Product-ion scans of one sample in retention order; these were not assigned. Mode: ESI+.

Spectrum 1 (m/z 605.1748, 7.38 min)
peak,m/z,Abundance
1,603.4362,62
2,602.3619,47
3,542.3358,28
4,539.4077,23
5,538.3995,54
6,537.3937,100
7,517.3657,22
8,188.1032,18
9,158.9588,17
10,145.1044,17

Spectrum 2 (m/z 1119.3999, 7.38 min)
peak,m/z,Abundance
1,604.2923,7
2,603.0933,6
3,600.2870,6
4,540.4362,7
5,539.3934,11
6,538.3963,47
7,537.3934,100
8,306.2177,6
9,158.9613,12
10,129.9870,7

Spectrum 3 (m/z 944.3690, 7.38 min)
peak,m/z,Abundance
1,538.3937,22
2,537.3876,45
3,435.2629,9
4,432.2978,11
5,431.2982,27
6,430.2917,100
7,428.2540,8
8,427.2357,9
9,318.1718,14
10,226.9488,14

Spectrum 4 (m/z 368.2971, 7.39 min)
peak,m/z,Abundance
1,336.1391,62
2,299.1541,29
3,299.1300,54
4,215.9981,90
5,214.0835,100
6,142.9333,10
7,121.0995,60
8,96.0831,69

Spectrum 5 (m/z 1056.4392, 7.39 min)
peak,m/z,Abundance
1,540.3947,8
2,539.3960,33
3,538.3971,83
4,537.3947,100

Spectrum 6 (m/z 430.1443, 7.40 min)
peak,m/z,Abundance
1,428.3448,32
2,427.3066,31
3,377.2790,30
4,374.2300,30
5,340.3412,38
6,318.1725,100
7,317.8827,33
8,312.3113,37
9,311.2974,40
10,236.8119,36

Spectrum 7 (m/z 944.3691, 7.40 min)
peak,m/z,Abundance
1,940.7098,6
2,539.3951,15
3,538.3968,28
4,537.3941,55
5,432.2953,14
6,431.2967,20
7,430.2907,100
8,324.6785,6
9,321.1521,10
10,318.1691,13

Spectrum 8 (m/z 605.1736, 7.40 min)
peak,m/z,Abundance
1,603.4402,94
2,603.3799,37
3,602.3461,46
4,539.4040,27
5,538.3989,55
6,537.3950,100
7,491.2331,32
8,292.1544,54
9,274.1454,34
10,228.1439,26

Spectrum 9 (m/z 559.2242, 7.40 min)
peak,m/z,Abundance
1,557.3421,38
2,526.5579,29
3,514.5745,31
4,372.8272,28
5,330.0583,29
6,301.2021,100
7,265.1757,29
8,174.1242,45
9,174.0743,29
10,139.0130,32

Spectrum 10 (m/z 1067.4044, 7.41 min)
peak,m/z,Abundance
1,556.3804,16
2,555.3677,30
3,554.3625,41
4,553.3658,100
5,553.2629,19
6,551.4058,18
7,549.3428,34
8,538.3907,20
9,537.3958,33
10,471.0906,16

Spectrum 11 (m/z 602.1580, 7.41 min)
peak,m/z,Abundance
1,543.3390,22
2,538.3828,26
3,537.3912,100
4,516.5900,19
5,292.1550,36
6,274.1364,25
7,256.1275,30
8,246.1485,34
9,229.1460,25
10,228.1372,31

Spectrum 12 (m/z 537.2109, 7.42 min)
peak,m/z,Abundance
1,534.9343,32
2,523.1830,35
3,442.0017,38
4,428.4702,34
5,419.0267,32
6,369.2056,100
7,254.8674,37
8,236.0771,34
9,228.1481,32
10,216.9906,37

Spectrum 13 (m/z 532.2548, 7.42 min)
peak,m/z,Abundance
1,465.1561,16
2,184.8768,16
3,175.0753,20
4,149.0967,19
5,145.0108,15
6,144.0202,16
7,143.0167,100
8,119.0822,17
9,115.0209,19
10,114.9526,16

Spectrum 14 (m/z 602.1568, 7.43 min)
peak,m/z,Abundance
1,599.4234,25
2,542.3442,19
3,538.3936,20
4,537.3937,100
5,448.2751,17
6,412.2102,15
7,370.1933,20
8,292.1548,15
9,228.1391,22
10,223.1407,17

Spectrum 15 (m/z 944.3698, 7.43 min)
peak,m/z,Abundance
1,538.4033,24
2,537.3933,84
3,432.2996,24
4,431.2928,52
5,430.2941,100
6,335.0959,25
7,318.1631,36
8,226.9544,26
9,158.9599,21
10,130.1593,23

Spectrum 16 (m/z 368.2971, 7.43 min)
peak,m/z,Abundance
1,326.3334,81
2,312.3285,80
3,288.1617,67
4,242.8371,65
5,227.0221,54
6,226.7643,70
7,222.7634,76
8,169.0610,100
9,166.0725,65
10,151.0840,63

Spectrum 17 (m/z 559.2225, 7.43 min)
peak,m/z,Abundance
1,517.9609,51
2,473.3405,90
3,401.0970,56
4,351.1913,56
5,311.3058,52
6,302.2460,56
7,302.2148,54
8,301.2100,100
9,300.7185,48
10,237.1241,49

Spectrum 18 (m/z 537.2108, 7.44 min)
peak,m/z,Abundance
1,458.7528,29
2,413.7354,36
3,370.2101,56
4,369.2091,100
5,346.8895,36
6,264.7447,32
7,260.9854,32
8,249.7526,29
9,210.1442,31
10,193.1205,32

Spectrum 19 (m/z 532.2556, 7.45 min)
peak,m/z,Abundance
1,496.3099,25
2,423.7910,23
3,423.1725,23
4,229.1354,22
5,161.0381,29
6,143.0404,27
7,143.0163,100
8,140.1346,23
9,115.0202,26
10,105.0014,37

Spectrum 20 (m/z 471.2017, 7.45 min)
peak,m/z,Abundance
1,443.9919,85
2,429.2949,74
3,401.2489,100
4,342.7355,89
5,288.0403,83
6,265.0654,70
7,250.0640,74
8,184.8851,74
9,172.1181,74
10,129.9846,83

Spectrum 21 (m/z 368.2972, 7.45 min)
peak,m/z,Abundance
1,365.2187,96
2,351.3110,83
3,350.2337,56
4,339.1414,69
5,325.3422,100
6,324.3268,56
7,241.0109,44
8,112.0795,87
9,108.9952,52

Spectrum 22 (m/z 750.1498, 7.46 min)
peak,m/z,Abundance
1,712.3867,26
2,711.3745,40
3,710.3887,34
4,709.3712,100
5,694.3614,15
6,672.0018,16
7,537.4045,26
8,332.7903,18
9,254.9630,15
10,218.9801,17

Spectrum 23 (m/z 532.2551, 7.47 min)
peak,m/z,Abundance
1,529.4056,39
2,529.3687,45
3,434.2991,33
4,385.1673,27
5,342.1278,29
6,161.0286,45
7,143.0143,100
8,142.9166,31
9,141.1471,35
10,134.0343,27

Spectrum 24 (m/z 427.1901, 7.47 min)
peak,m/z,Abundance
1,405.9389,47
2,385.0696,86
3,325.3098,57
4,311.3042,62
5,257.7640,66
6,256.8414,100
7,229.1203,100
8,206.1872,81
9,203.9101,53
10,131.0943,81

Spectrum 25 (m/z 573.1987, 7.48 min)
peak,m/z,Abundance
1,413.8446,61
2,409.1411,100
3,378.3659,60
4,332.2313,59
5,311.2919,73
6,240.9687,55
7,208.1036,60
8,194.9364,64
9,168.9482,76
10,95.0829,56

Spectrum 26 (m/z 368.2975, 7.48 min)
peak,m/z,Abundance
1,328.6749,78
2,328.0113,100
3,324.3413,49
4,306.1061,67
5,284.3031,73
6,282.2664,69
7,222.9979,76
8,210.9875,56
9,170.8385,84
10,167.9193,71

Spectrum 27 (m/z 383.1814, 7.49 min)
peak,m/z,Abundance
1,381.3294,62
2,350.2299,53
3,337.1650,82
4,323.3313,100
5,315.1100,89
6,259.0982,100
7,254.0168,69
8,200.1617,89
9,185.8877,71
10,176.9349,82

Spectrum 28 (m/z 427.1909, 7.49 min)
peak,m/z,Abundance
1,399.3334,51
2,371.1801,79
3,355.4414,79
4,341.0426,100
5,339.8821,62
6,324.3520,68
7,311.2814,66
8,293.1805,60
9,233.1993,70
10,228.8342,64

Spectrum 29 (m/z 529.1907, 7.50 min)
peak,m/z,Abundance
1,527.2932,53
2,390.7495,55
3,162.0373,52
4,161.0272,100
5,144.0163,56
6,128.9497,64
7,115.0202,62
8,107.9670,66
9,104.9965,59
10,103.1375,58

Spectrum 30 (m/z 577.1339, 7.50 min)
peak,m/z,Abundance
1,574.4038,100
2,411.1484,38
3,371.1379,38
4,242.9563,61
5,240.9563,64
6,238.9359,39
7,222.9476,63
8,187.9448,36
9,174.1293,41
10,143.0094,42

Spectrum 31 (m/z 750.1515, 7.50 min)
peak,m/z,Abundance
1,746.4457,19
2,712.3833,25
3,711.3822,92
4,710.3822,87
5,709.3759,100
6,694.3458,22
7,693.3344,31
8,579.3195,19
9,537.4030,23
10,145.0732,18

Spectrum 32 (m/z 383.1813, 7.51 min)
peak,m/z,Abundance
1,354.2457,29
2,343.1449,68
3,324.3129,59
4,275.1034,100
5,223.0962,100
6,171.0676,71

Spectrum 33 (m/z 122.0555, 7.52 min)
peak,m/z,Abundance
1,108.0788,27
2,107.0731,30
3,106.0635,100

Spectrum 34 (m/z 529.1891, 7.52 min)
peak,m/z,Abundance
1,371.1498,64
2,334.2881,76
3,313.2723,66
4,285.2236,95
5,247.2021,100
6,210.1155,76
7,173.1172,76
8,161.0281,67
9,140.1464,78
10,134.0943,74

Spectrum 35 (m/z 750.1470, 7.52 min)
peak,m/z,Abundance
1,712.3823,23
2,711.3707,37
3,710.3808,41
4,709.3824,100
5,695.3832,12
6,693.3505,13
7,653.3047,11
8,538.4016,13
9,537.3904,19
10,402.1227,12

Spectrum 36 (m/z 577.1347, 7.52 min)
peak,m/z,Abundance
1,575.3787,32
2,540.3622,30
3,474.8218,25
4,409.1361,25
5,282.2863,26
6,242.9599,75
7,240.9629,100
8,236.9314,25
9,186.9585,28
10,168.9378,40

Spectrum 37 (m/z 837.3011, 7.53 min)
peak,m/z,Abundance
1,835.6158,72
2,539.3865,78
3,516.3595,63
4,412.1462,76
5,338.1747,66
6,323.1777,82
7,322.2092,66
8,233.9143,100
9,178.1258,66
10,155.0659,71

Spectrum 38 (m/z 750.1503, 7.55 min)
peak,m/z,Abundance
1,712.3788,24
2,711.3817,58
3,710.3759,49
4,709.3745,100
5,695.3519,23
6,693.3512,22
7,538.4985,13
8,538.3883,13
9,537.3892,14
10,523.2923,14

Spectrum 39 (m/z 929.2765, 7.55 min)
peak,m/z,Abundance
1,927.6570,12
2,573.9043,11
3,538.3948,24
4,537.3876,39
5,417.2043,19
6,416.1868,38
7,415.1878,100
8,263.8320,11
9,172.1136,31
10,116.0508,18

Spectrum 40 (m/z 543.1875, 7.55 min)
peak,m/z,Abundance
1,541.3923,53
2,540.3876,100
3,457.1169,52
4,421.6627,56
5,329.1141,90
6,234.9601,67
7,221.0730,48
8,206.9479,57
9,195.0613,48
10,144.0967,56

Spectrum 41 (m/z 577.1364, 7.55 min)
peak,m/z,Abundance
1,575.3826,37
2,531.3635,25
3,455.3102,25
4,410.1516,29
5,409.1561,38
6,242.9630,25
7,240.9589,100
8,206.8907,31
9,188.9474,29
10,184.8876,30

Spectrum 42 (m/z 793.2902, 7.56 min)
peak,m/z,Abundance
1,791.4760,86
2,537.3953,100
3,477.3268,56
4,354.1591,59
5,279.0835,78
6,278.1385,56
7,251.0941,52
8,233.0958,59
9,217.0991,73
10,204.9686,56

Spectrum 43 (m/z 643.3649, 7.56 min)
peak,m/z,Abundance
1,469.2861,31
2,283.2743,32
3,271.9857,42
4,256.1350,29
5,157.0173,28
6,137.0070,66
7,130.1610,64
8,121.0114,100
9,119.0015,40
10,97.9019,29

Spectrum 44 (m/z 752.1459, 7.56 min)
peak,m/z,Abundance
1,750.5178,31
2,749.5467,40
3,712.3654,28
4,711.3824,51
5,710.3799,79
6,709.3835,100
7,678.3364,19
8,653.3232,21
9,538.3950,19
10,487.1876,19

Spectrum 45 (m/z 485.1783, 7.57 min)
peak,m/z,Abundance
1,483.3638,76
2,482.2617,100
3,439.3362,69
4,416.1392,93
5,411.2935,69
6,395.3540,76
7,381.2009,71
8,266.2817,89
9,219.0006,73
10,174.1555,84

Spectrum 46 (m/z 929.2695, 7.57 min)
peak,m/z,Abundance
1,927.6726,34
2,538.3936,88
3,537.3848,100
4,537.2200,37
5,416.1893,65
6,415.2646,35
7,415.1907,88
8,194.1728,45
9,175.1023,33
10,172.1144,85

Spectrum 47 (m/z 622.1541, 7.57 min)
peak,m/z,Abundance
1,619.4059,49
2,578.3370,58
3,538.4036,35
4,537.3965,100
5,423.1927,37
6,411.1389,44
7,340.3518,36
8,243.9658,37
9,242.9629,76
10,239.0865,40

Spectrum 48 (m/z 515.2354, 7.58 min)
peak,m/z,Abundance
1,329.2816,6
2,175.9542,6
3,144.0214,10
4,143.0165,100
5,133.0332,18
6,119.0125,6
7,115.0531,7
8,115.0219,53
9,107.0014,6
10,105.0012,28

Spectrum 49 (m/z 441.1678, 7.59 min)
peak,m/z,Abundance
1,421.0056,96
2,420.4464,93
3,393.3271,100
4,337.2092,84
5,271.3268,91
6,160.9347,77
7,155.0782,98
8,132.9880,75
9,111.0809,75
10,100.1081,96

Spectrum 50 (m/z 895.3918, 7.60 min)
peak,m/z,Abundance
1,893.5497,5
2,539.4003,10
3,538.3967,30
4,538.1900,5
5,537.3943,100
6,466.5443,5
7,410.3984,6
8,392.3172,5
9,376.6917,5
10,158.9638,5

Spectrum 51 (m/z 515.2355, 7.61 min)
peak,m/z,Abundance
1,277.1572,9
2,170.9244,10
3,163.0168,8
4,161.0235,16
5,144.0201,25
6,143.0175,100
7,142.9904,9
8,133.0338,21
9,115.0226,35
10,105.0007,22

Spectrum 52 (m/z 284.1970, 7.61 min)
peak,m/z,Abundance
1,271.0776,87
2,268.3027,81
3,238.8745,71
4,223.7804,100
5,202.2057,85
6,172.9339,79
7,149.0945,75
8,115.0659,81
9,114.0947,75
10,103.0952,69

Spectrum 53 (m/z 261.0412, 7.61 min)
peak,m/z,Abundance
1,243.0918,66
2,234.1240,62
3,209.8847,74
4,206.0959,76
5,204.8463,41
6,117.0772,100

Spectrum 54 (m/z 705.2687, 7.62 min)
peak,m/z,Abundance
1,703.5223,100
2,703.5145,62
3,701.9960,55
4,591.4076,52
5,537.3898,95
6,537.3360,47
7,479.2638,51
8,246.1424,63
9,227.9560,53
10,226.9445,49

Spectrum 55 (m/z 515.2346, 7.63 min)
peak,m/z,Abundance
1,460.3058,9
2,161.0268,8
3,145.0147,21
4,144.9845,9
5,144.0215,18
6,143.0155,100
7,133.0307,29
8,115.0213,47
9,105.0003,20
10,95.9777,9

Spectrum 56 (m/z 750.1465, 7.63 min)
peak,m/z,Abundance
1,712.3843,18
2,711.3744,44
3,710.3852,43
4,709.3774,100
5,695.3499,9
6,693.3483,20
7,693.3416,18
8,653.3066,8
9,331.1549,7
10,180.9498,7

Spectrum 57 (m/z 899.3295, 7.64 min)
peak,m/z,Abundance
1,897.6029,5
2,540.3822,5
3,539.4065,12
4,538.3973,60
5,537.3939,100
6,491.9035,5
7,407.7495,5
8,385.2330,7
9,368.3863,5
10,355.0138,5

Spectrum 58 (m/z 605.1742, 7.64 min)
peak,m/z,Abundance
1,603.4104,23
2,555.8076,17
3,538.3970,37
4,537.3911,100
5,535.2708,15
6,522.8148,17
7,310.3130,16
8,265.9702,15
9,194.0510,19
10,137.0511,16

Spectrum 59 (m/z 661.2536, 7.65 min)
peak,m/z,Abundance
1,659.5146,88
2,600.4379,79
3,561.4100,79
4,545.3793,79
5,425.7435,85
6,384.1446,83
7,224.8773,71
8,219.9501,73
9,177.0859,100
10,169.0275,79

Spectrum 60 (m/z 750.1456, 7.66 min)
peak,m/z,Abundance
1,712.3651,15
2,711.3748,52
3,710.3859,53
4,709.3802,100
5,695.3484,26
6,694.3651,30
7,693.3494,19
8,655.3127,8
9,653.3141,9
10,315.0608,9

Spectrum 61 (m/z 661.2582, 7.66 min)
peak,m/z,Abundance
1,628.4236,77
2,543.3828,80
3,488.2864,79
4,346.8081,86
5,283.9711,100
6,253.1042,77
7,235.1456,79
8,194.9226,88
9,173.1093,91
10,172.9653,88

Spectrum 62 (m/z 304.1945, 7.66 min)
peak,m/z,Abundance
1,302.1495,36
2,290.1894,39
3,284.7430,56
4,273.1296,47
5,212.2364,100

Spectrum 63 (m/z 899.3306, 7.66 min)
peak,m/z,Abundance
1,897.5855,7
2,723.4401,7
3,539.3923,15
4,538.3959,30
5,537.3925,100
6,522.6012,7
7,386.2424,7
8,385.1763,13
9,363.2058,7
10,200.8523,7

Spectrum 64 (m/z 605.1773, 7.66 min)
peak,m/z,Abundance
1,603.4651,26
2,603.3926,33
3,538.3975,98
4,537.3914,100
5,441.6968,26
6,384.2384,24
7,337.0958,23
8,226.9445,23
9,216.9897,27
10,216.2234,26

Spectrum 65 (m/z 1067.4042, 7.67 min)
peak,m/z,Abundance
1,557.1224,24
2,554.3748,55
3,553.3688,100
4,551.4072,89
5,538.4025,70
6,537.4387,27
7,537.3985,68
8,433.1014,25
9,357.1472,24
10,348.2663,26

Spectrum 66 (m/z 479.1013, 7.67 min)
peak,m/z,Abundance
1,477.3839,52
2,449.2539,100
3,396.8161,59
4,343.1239,86
5,329.1876,91
6,322.8771,59
7,251.7449,64
8,237.1152,52
9,207.1487,64
10,172.1182,57

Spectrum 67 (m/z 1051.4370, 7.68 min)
peak,m/z,Abundance
1,539.3961,10
2,538.3984,35
3,537.3950,100

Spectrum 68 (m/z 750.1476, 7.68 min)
peak,m/z,Abundance
1,713.3758,8
2,712.3811,13
3,711.3764,34
4,710.3792,38
5,709.3802,100
6,694.3491,12
7,693.3488,23
8,451.1443,6
9,387.2031,8
10,331.1504,8

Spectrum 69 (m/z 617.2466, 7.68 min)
peak,m/z,Abundance
1,617.2385,49
2,615.4399,48
3,579.3085,51
4,578.3306,65
5,577.3394,67
6,410.1608,87
7,409.1439,78
8,240.9631,100
9,219.0039,50
10,130.1232,65

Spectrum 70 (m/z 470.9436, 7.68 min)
peak,m/z,Abundance
1,329.1950,21
2,310.6641,17
3,288.0542,17
4,256.0672,15
5,242.9586,14
6,172.1152,100
7,168.9165,15
8,139.1493,16
9,117.0557,15
10,116.0531,35

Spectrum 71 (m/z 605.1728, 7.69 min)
peak,m/z,Abundance
1,603.4047,52
2,539.3976,43
3,538.4677,28
4,538.4062,44
5,537.3931,100
6,536.4048,39
7,535.0458,26
8,197.0040,28
9,137.0653,27
10,129.9938,33

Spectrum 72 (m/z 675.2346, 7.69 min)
peak,m/z,Abundance
1,642.4566,58
2,538.3869,55
3,537.3934,100
4,519.2764,55
5,343.1229,55
6,265.9608,54
7,163.0652,61
8,133.0661,54
9,122.0981,63
10,120.9857,60

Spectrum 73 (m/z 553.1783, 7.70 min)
peak,m/z,Abundance
1,551.6459,51
2,551.3604,58
3,550.6210,100
4,490.3029,44
5,465.2642,52
6,326.2953,45
7,226.9566,43
8,216.9235,57
9,177.1019,44
10,129.9825,45

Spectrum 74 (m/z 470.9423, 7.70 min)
peak,m/z,Abundance
1,468.3173,24
2,267.0914,25
3,251.0472,23
4,207.0829,22
5,172.1158,88
6,151.9024,36
7,128.1438,30
8,119.0886,26
9,117.0520,33
10,116.0551,100

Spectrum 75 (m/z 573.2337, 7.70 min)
peak,m/z,Abundance
1,571.3743,100
2,539.3680,60
3,532.4478,59
4,444.3152,56
5,439.4412,73
6,403.3210,64
7,334.4009,60
8,303.1537,64
9,168.9449,54
10,107.9671,56

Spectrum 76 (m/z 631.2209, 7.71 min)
peak,m/z,Abundance
1,629.4721,82
2,575.6517,82
3,520.2836,100
4,496.9623,77
5,350.9644,82
6,320.1685,86
7,226.9548,77
8,206.0845,78
9,184.8934,89
10,177.0858,75

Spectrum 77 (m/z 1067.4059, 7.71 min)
peak,m/z,Abundance
1,555.3676,24
2,554.3881,37
3,553.3778,100
4,552.4035,41
5,551.4080,64
6,551.3402,40
7,537.3941,43
8,312.0160,22
9,227.0045,22
10,118.1262,26

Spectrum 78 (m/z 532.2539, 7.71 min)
peak,m/z,Abundance
1,530.4095,82
2,529.5996,27
3,529.4069,100
4,498.3254,36
5,488.4713,35
6,471.5186,36
7,405.7188,31
8,156.9502,33
9,144.0215,36
10,143.0160,95

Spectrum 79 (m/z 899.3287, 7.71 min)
peak,m/z,Abundance
1,897.6034,26
2,543.4089,26
3,539.3889,37
4,538.4001,86
5,537.3915,100
6,459.0218,22
7,385.2279,25
8,311.1381,19
9,245.9552,19
10,150.9962,19

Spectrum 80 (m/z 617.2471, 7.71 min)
peak,m/z,Abundance
1,434.2912,89
2,409.1697,86
3,354.1971,87
4,240.9604,95
5,231.7884,84
6,198.1425,95
7,181.9526,98
8,160.9322,98
9,136.9464,95
10,129.9915,100

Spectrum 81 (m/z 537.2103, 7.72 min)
peak,m/z,Abundance
1,515.1575,47
2,419.1906,51
3,371.1193,51
4,369.2072,100
5,309.2660,53
6,277.1441,56
7,186.0861,48
8,184.8907,45
9,171.0052,46
10,143.0167,45

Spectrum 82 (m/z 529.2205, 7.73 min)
peak,m/z,Abundance
1,329.1121,75
2,265.8569,100
3,216.1358,73
4,185.0829,96
5,179.0754,75
6,161.0636,83
7,147.0361,90
8,133.0618,79
9,133.0294,79
10,123.1163,81

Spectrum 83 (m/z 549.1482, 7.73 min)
peak,m/z,Abundance
1,546.3942,90
2,489.3214,100
3,437.2014,62
4,317.1346,52
5,299.3560,55
6,249.9920,55
7,225.0817,56
8,207.0640,91
9,162.0780,51
10,136.0536,66

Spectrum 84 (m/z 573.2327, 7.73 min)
peak,m/z,Abundance
1,570.7012,74
2,457.3179,100
3,431.0044,91
4,376.1513,72
5,375.4298,78
6,299.1956,87
7,255.2240,85
8,240.9571,78
9,226.9566,74
10,183.1035,82

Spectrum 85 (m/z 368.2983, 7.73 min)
peak,m/z,Abundance
1,325.3246,79
2,323.1958,60
3,301.1473,79
4,294.8121,75
5,260.1344,100
6,247.2085,94
7,223.8848,100
8,213.0628,68
9,199.9650,66
10,184.8880,89

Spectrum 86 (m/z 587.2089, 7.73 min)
peak,m/z,Abundance
1,585.6583,84
2,585.6224,92
3,585.3858,96
4,581.5261,88
5,554.3441,90
6,539.6641,88
7,455.3155,94
8,302.2224,100
9,282.2768,90
10,107.9589,94

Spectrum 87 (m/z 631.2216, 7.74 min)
peak,m/z,Abundance
1,628.4242,88
2,575.3527,100
3,570.3162,86
4,522.3014,78
5,485.1736,80
6,444.0092,76
7,412.1868,86
8,382.3012,92
9,226.9537,92
10,225.9264,83

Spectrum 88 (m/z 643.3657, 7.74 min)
peak,m/z,Abundance
1,391.3033,28
2,373.2927,41
3,255.2321,27
4,222.9139,19
5,162.0147,25
6,153.0031,29
7,137.0100,100
8,128.1488,23
9,123.0103,23
10,121.0143,50

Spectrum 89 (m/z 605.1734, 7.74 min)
peak,m/z,Abundance
1,603.6715,46
2,603.4857,43
3,603.4141,66
4,602.4594,43
5,538.3925,84
6,537.3914,100
7,308.0177,48
8,197.9848,45
9,184.8908,47
10,132.9881,48

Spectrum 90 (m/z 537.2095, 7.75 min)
peak,m/z,Abundance
1,529.7921,43
2,475.8460,48
3,369.1995,100
4,295.7491,43
5,275.1959,43
6,172.1157,48
7,155.9395,48
8,141.8812,49
9,130.9965,44
10,129.9893,82

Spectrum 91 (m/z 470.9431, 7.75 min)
peak,m/z,Abundance
1,288.0218,6
2,286.0395,6
3,270.0106,6
4,208.0768,6
5,184.8871,5
6,173.1176,10
7,172.1156,100
8,128.1421,6
9,117.0592,6
10,116.0545,49

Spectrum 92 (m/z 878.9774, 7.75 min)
peak,m/z,Abundance
1,475.0960,5
2,474.1051,10
3,473.1034,55
4,472.1073,24
5,471.1053,100
6,286.0334,5
7,173.1188,6
8,172.1156,45
9,128.1431,5
10,116.0536,13

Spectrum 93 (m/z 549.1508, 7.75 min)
peak,m/z,Abundance
1,377.1982,53
2,325.0840,28
3,298.3609,29
4,251.1292,33
5,225.0814,100
6,207.0662,26
7,167.0723,26
8,162.0653,30
9,133.0868,31
10,109.1034,29

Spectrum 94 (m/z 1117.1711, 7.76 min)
peak,m/z,Abundance
1,537.3990,7
2,475.0975,8
3,474.1145,9
4,473.1016,64
5,472.1083,26
6,471.1042,100
7,286.0344,7
8,268.0232,8
9,172.1156,39
10,116.0542,14

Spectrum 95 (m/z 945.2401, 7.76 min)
peak,m/z,Abundance
1,539.3938,11
2,538.3942,37
3,537.3940,100
4,431.1588,14
5,259.9353,6
6,227.0770,23
7,226.9527,15
8,172.1163,17
9,158.9604,8
10,116.0537,12

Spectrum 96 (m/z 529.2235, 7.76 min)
peak,m/z,Abundance
1,526.3710,83
2,495.3443,76
3,330.1382,89
4,226.9536,85
5,185.8771,81
6,183.0738,83
7,143.0131,100
8,140.1488,74
9,133.0684,100
10,107.0056,83

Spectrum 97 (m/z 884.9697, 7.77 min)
peak,m/z,Abundance
1,475.0985,31
2,474.1044,26
3,473.1024,100
4,472.1059,17
5,471.1019,22
6,288.0341,8
7,174.1115,10
8,172.1158,45
9,128.1431,6
10,116.0531,7

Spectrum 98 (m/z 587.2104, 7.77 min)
peak,m/z,Abundance
1,554.3686,46
2,541.9412,47
3,541.4177,45
4,518.8455,46
5,441.2413,42
6,283.2589,45
7,282.2801,43
8,184.8907,45
9,158.9689,100
10,115.0211,51

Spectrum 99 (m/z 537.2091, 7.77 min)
peak,m/z,Abundance
1,533.8119,82
2,430.7351,98
3,369.2021,100
4,336.7959,72
5,282.2839,84
6,243.1195,93
7,200.9565,77
8,196.0745,70
9,181.9497,90
10,141.9024,79

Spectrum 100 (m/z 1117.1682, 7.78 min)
peak,m/z,Abundance
1,474.1003,20
2,473.1008,71
3,472.1083,42
4,471.1046,100
5,288.0314,8
6,226.9474,7
7,174.1118,8
8,173.1174,10
9,172.1145,49
10,116.0514,20

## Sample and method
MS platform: maXis
Run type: standard
Material: natural product library compound MLS001304016
Method: Bruker maXis qTOF, positive ESI, C18 reversed phase LC-MS/MS
Title: NIH Natural Products Library
MassIVE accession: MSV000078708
